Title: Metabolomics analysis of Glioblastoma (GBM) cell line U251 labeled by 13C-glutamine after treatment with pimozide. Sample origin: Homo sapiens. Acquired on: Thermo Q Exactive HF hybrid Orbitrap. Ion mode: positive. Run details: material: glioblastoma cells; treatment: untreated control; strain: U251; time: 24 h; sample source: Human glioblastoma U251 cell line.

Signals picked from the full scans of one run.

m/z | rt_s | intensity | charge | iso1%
88.112 | 309 | 2.8e6 | - | -
258.108 | 311 | 2.6e6 | 1 | 12
268.103 | 316 | 8.6e7 | - | -
136.061 | 316 | 3.4e6 | - | -
204.123 | 316 | 1.0e7 | - | -
269.107 | 316 | 9.5e6 | 1 | 12
155.974 | 317 | 1.2e6 | - | -
241.203 | 318 | 1.6e6 | 2 | 30
207.113 | 323 | 4.4e6 | 1 | 11
137.071 | 325 | 7.2e6 | 1 | 8
173.128 | 328 | 4.4e6 | 1 | 9
136.061 | 333 | 2.0e7 | 1 | 6
148.042 | 334 | 5.2e6 | 1 | 5
116.107 | 336 | 1.6e6 | 1 | 8
212.053 | 344 | 1.6e6 | - | -
159.113 | 347 | 2.8e6 | 1 | 9
188.068 | 348 | 2.0e6 | 1 | 9
107.049 | 348 | 1.4e6 | 1 | 7
149.059 | 348 | 1.4e6 | - | -
166.086 | 348 | 2.7e8 | 1 | 10
120.081 | 348 | 1.1e8 | 1 | 9
103.054 | 348 | 1.0e7 | 1 | 8
131.049 | 348 | 2.4e6 | 1 | 11
202.180 | 350 | 2.9e6 | 1 | 13
146.117 | 350 | 6.5e6 | 1 | 8
185.165 | 354 | 2.9e6 | 1 | 11
132.102 | 355 | 2.5e8 | 1 | 7
86.096 | 355 | 3.3e7 | 1 | 6
228.099 | 356 | 2.0e6 | 1 | 9
130.097 | 358 | 1.3e6 | - | -
150.055 | 359 | 1.2e6 | - | -
168.065 | 360 | 1.7e6 | - | -
188.070 | 360 | 2.0e7 | 1 | 12
205.097 | 360 | 3.4e7 | 1 | 12
243.052 | 360 | 1.6e6 | 1 | 13
176.139 | 361 | 1.7e6 | 1 | 9
118.086 | 361 | 8.1e7 | 1 | 6
175.086 | 362 | 1.4e6 | 1 | 11
132.102 | 363 | 2.0e8 | 1 | 7
86.096 | 363 | 3.8e7 | 1 | 6
